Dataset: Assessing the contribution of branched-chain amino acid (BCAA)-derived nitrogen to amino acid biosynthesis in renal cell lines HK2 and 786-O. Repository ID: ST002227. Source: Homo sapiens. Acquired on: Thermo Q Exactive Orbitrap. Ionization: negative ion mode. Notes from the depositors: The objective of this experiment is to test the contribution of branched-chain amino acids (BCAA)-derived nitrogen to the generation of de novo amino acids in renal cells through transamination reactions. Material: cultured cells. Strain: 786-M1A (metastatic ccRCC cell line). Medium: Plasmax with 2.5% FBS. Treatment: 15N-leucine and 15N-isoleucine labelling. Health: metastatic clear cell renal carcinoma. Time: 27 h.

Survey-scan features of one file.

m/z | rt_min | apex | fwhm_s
197.957 | 6.73 | 4.6e5 | 41
333.914 | 6.73 | 2.2e5 | 37
148.863 | 6.73 | 1.8e5 | 35
96.977 | 6.73 | 1.5e5 | 21
96.960 | 6.73 | 1.3e5 | 6
200.950 | 6.73 | 1.3e5 | 36
216.964 | 6.73 | 1.3e5 | 35
278.928 | 6.73 | 1.0e5 | 30
436.889 | 6.73 | 7.6e4 | 21
258.920 | 6.75 | 9.6e5 | 37
334.912 | 6.75 | 1.4e5 | 40
76.970 | 6.75 | 1.1e5 | 9
328.924 | 6.75 | 5.3e4 | 14
276.931 | 6.77 | 7.9e5 | 37
253.941 | 6.77 | 2.3e5 | 41
406.901 | 6.77 | 1.5e5 | 44
277.930 | 6.77 | 1.5e5 | 36
255.937 | 6.77 | 7.2e4 | 24
248.053 | 6.79 | 3.5e5 | 63
251.944 | 6.79 | 3.0e5 | 41
275.934 | 6.79 | 2.1e5 | 37
212.883 | 6.79 | 5.4e4 | 23
329.922 | 6.81 | 7.9e5 | 41
257.924 | 6.81 | 2.8e5 | 39
259.920 | 6.81 | 1.8e5 | 39
260.917 | 6.81 | 1.1e5 | 34
320.007 | 6.81 | 7.8e4 | 31
221.149 | 6.81 | 7.4e4 | 5
239.128 | 6.81 | 7.0e4 | 21
87.008 | 6.83 | 2.2e5 | 18
126.903 | 6.83 | 1.1e5 | 51
127.015 | 6.86 | 5.5e4 | 21
283.029 | 6.88 | 6.9e5 | 34
282.033 | 6.88 | 2.1e5 | 31
76.970 | 6.88 | 1.1e5 | 16
99.970 | 6.90 | 8.3e4 | 40
144.991 | 6.90 | 5.5e4 | 20
150.889 | 6.92 | 1.8e5 | 45
142.972 | 6.92 | 1.7e5 | 29
195.975 | 6.92 | 1.5e5 | 23
108.902 | 6.92 | 1.2e5 | 37
193.978 | 6.92 | 9.5e4 | 26
247.060 | 6.92 | 9.5e4 | 39
303.979 | 6.92 | 6.2e4 | 15
248.979 | 6.92 | 5.2e4 | 20
137.024 | 6.94 | 5.5e4 | 21
348.887 | 6.96 | 8.5e4 | 33
88.004 | 6.98 | 1.9e5 | 13
346.890 | 6.98 | 1.8e5 | 37
128.900 | 6.98 | 9.4e4 | 44
328.924 | 6.98 | 5.2e4 | 17
116.035 | 7.00 | 1.9e5 | 14
96.972 | 7.00 | 1.4e5 | 21
173.081 | 7.00 | 6.8e4 | 40
87.008 | 7.02 | 2.5e5 | 30
178.054 | 7.02 | 1.0e5 | 57
197.972 | 7.02 | 7.4e4 | 24
89.969 | 7.02 | 7.1e4 | 18
301.982 | 7.02 | 6.3e4 | 7
96.967 | 7.04 | 1.2e5 | 14
110.899 | 7.04 | 8.4e4 | 37
118.899 | 7.04 | 7.7e4 | 44
105.019 | 7.04 | 5.7e4 | 15
117.019 | 7.06 | 7.6e5 | 21
112.985 | 7.06 | 3.5e5 | 35
88.004 | 7.06 | 3.2e5 | 15
140.975 | 7.06 | 1.6e5 | 23
96.979 | 7.06 | 1.3e5 | 6
87.972 | 7.06 | 7.9e4 | 24
144.969 | 7.06 | 6.3e4 | 19
145.050 | 7.09 | 1.2e5 | 34
112.999 | 7.09 | 9.1e4 | 17
93.019 | 7.09 | 5.7e4 | 24
128.892 | 7.11 | 3.5e5 | 11
112.023 | 7.11 | 3.0e5 | 4
132.886 | 7.11 | 1.7e5 | 11
142.050 | 7.11 | 1.6e5 | 34
102.019 | 7.11 | 1.0e5 | 26
163.039 | 7.11 | 6.3e4 | 22
286.879 | 7.11 | 6.1e4 | 32
348.875 | 7.11 | 5.5e4 | 9
152.886 | 7.11 | 5.2e4 | 55
216.042 | 7.13 | 4.5e5 | 9
254.032 | 7.13 | 3.7e5 | 6
232.050 | 7.13 | 3.5e5 | 12
234.047 | 7.13 | 2.5e5 | 14
116.035 | 7.13 | 2.2e5 | 20
131.034 | 7.13 | 1.9e5 | 21
218.039 | 7.13 | 1.9e5 | 6
256.029 | 7.13 | 1.9e5 | 16
393.156 | 7.13 | 1.4e5 | 6
487.012 | 7.13 | 1.4e5 | 5
139.984 | 7.13 | 1.2e5 | 5
365.045 | 7.13 | 1.2e5 | 5
429.905 | 7.13 | 9.5e4 | 7
395.152 | 7.13 | 8.2e4 | 9
427.908 | 7.13 | 7.1e4 | 14
357.179 | 7.13 | 6.4e4 | 6
103.003 | 7.13 | 5.8e4 | 13
487.863 | 7.13 | 5.4e4 | 14
292.006 | 7.13 | 5.3e4 | 10
189.095 | 7.13 | 5.2e4 | 10
469.002 | 7.15 | 6.4e5 | 6
319.005 | 7.15 | 4.8e5 | 33
392.022 | 7.15 | 4.4e5 | 6
345.010 | 7.15 | 3.8e5 | 10
89.024 | 7.15 | 3.6e5 | 58
390.029 | 7.15 | 3.6e5 | 6
269.058 | 7.15 | 3.5e5 | 6
313.048 | 7.15 | 3.3e5 | 5
361.006 | 7.15 | 2.9e5 | 40
98.024 | 7.15 | 2.5e5 | 178
468.005 | 7.15 | 1.9e5 | 5
371.946 | 7.15 | 1.8e5 | 10
321.002 | 7.15 | 1.7e5 | 30
238.025 | 7.15 | 1.6e5 | 19
369.949 | 7.15 | 1.5e5 | 10
346.878 | 7.15 | 1.4e5 | 8
347.035 | 7.15 | 1.3e5 | 4
373.944 | 7.15 | 1.2e5 | 6
272.794 | 7.15 | 1.1e5 | 5
318.009 | 7.15 | 1.0e5 | 30
376.117 | 7.15 | 9.8e4 | 5
204.040 | 7.15 | 9.3e4 | 10
431.902 | 7.15 | 8.9e4 | 10
206.037 | 7.15 | 7.6e4 | 5
136.877 | 7.15 | 5.8e4 | 10
114.030 | 7.15 | 5.7e4 | 8
244.058 | 7.17 | 6.9e5 | 10
212.928 | 7.17 | 5.6e5 | 8
268.901 | 7.17 | 4.3e5 | 32
290.905 | 7.17 | 2.6e5 | 6
179.055 | 7.17 | 2.0e5 | 16
193.013 | 7.17 | 1.5e5 | 6
347.007 | 7.17 | 1.4e5 | 10
365.888 | 7.17 | 1.3e5 | 9
256.059 | 7.17 | 1.3e5 | 14
247.039 | 7.17 | 1.2e5 | 6
360.010 | 7.17 | 1.0e5 | 5
377.148 | 7.17 | 8.9e4 | 9
76.959 | 7.17 | 7.4e4 | 29
132.030 | 7.17 | 7.2e4 | 8
273.100 | 7.19 | 6.0e5 | 13
293.175 | 7.19 | 5.6e5 | 26
162.040 | 7.19 | 3.4e5 | 10
575.110 | 7.19 | 3.4e5 | 8
99.925 | 7.19 | 2.3e5 | 79
270.898 | 7.19 | 2.0e5 | 31
130.050 | 7.19 | 1.7e5 | 51
242.103 | 7.19 | 1.3e5 | 14
417.178 | 7.19 | 1.0e5 | 19
328.168 | 7.19 | 1.0e5 | 11
162.842 | 7.19 | 9.3e4 | 6
108.937 | 7.19 | 9.2e4 | 11
127.040 | 7.19 | 6.6e4 | 112
183.082 | 7.21 | 9.4e5 | 6
329.152 | 7.21 | 2.7e5 | 11
137.891 | 7.21 | 1.5e5 | 17
118.951 | 7.21 | 9.8e4 | 32
146.045 | 7.21 | 9.7e4 | 6
163.024 | 7.21 | 7.2e4 | 15
185.118 | 7.21 | 6.8e4 | 9
346.006 | 7.21 | 6.2e4 | 9
258.056 | 7.21 | 5.7e4 | 13
121.029 | 7.23 | 7.0e5 | 15
218.103 | 7.23 | 3.8e5 | 13
113.020 | 7.23 | 1.9e5 | 8
76.970 | 7.23 | 1.6e5 | 13
287.097 | 7.23 | 1.4e5 | 13
269.900 | 7.23 | 8.8e4 | 14
244.118 | 7.23 | 6.5e4 | 15
531.054 | 7.23 | 6.4e4 | 9
130.957 | 7.25 | 6.9e5 | 10
238.127 | 7.25 | 3.2e5 | 15
143.071 | 7.25 | 1.5e5 | 238
82.954 | 7.25 | 1.3e5 | 10
189.076 | 7.25 | 8.2e4 | 11
162.839 | 7.25 | 8.1e4 | 8
153.868 | 7.25 | 7.9e4 | 15
147.029 | 7.25 | 7.7e4 | 10
533.051 | 7.25 | 7.7e4 | 8
226.108 | 7.25 | 7.0e4 | 15
233.102 | 7.25 | 6.8e4 | 11
119.035 | 7.25 | 6.5e4 | 38
187.097 | 7.25 | 6.2e4 | 17
191.019 | 7.25 | 5.8e4 | 11
103.999 | 7.27 | 5.8e5 | 26
129.092 | 7.27 | 5.3e5 | 15
135.894 | 7.27 | 4.7e5 | 23
138.860 | 7.27 | 3.6e5 | 37
154.087 | 7.27 | 2.2e5 | 138
161.045 | 7.27 | 1.1e5 | 17
125.097 | 7.27 | 9.9e4 | 107
331.149 | 7.27 | 8.2e4 | 13
309.033 | 7.27 | 6.5e4 | 14
245.061 | 7.27 | 6.0e4 | 11
259.075 | 7.27 | 5.6e4 | 10
256.235 | 7.30 | 9.8e4 | 111
122.032 | 7.30 | 8.6e4 | 27
174.839 | 7.30 | 8.1e4 | 10
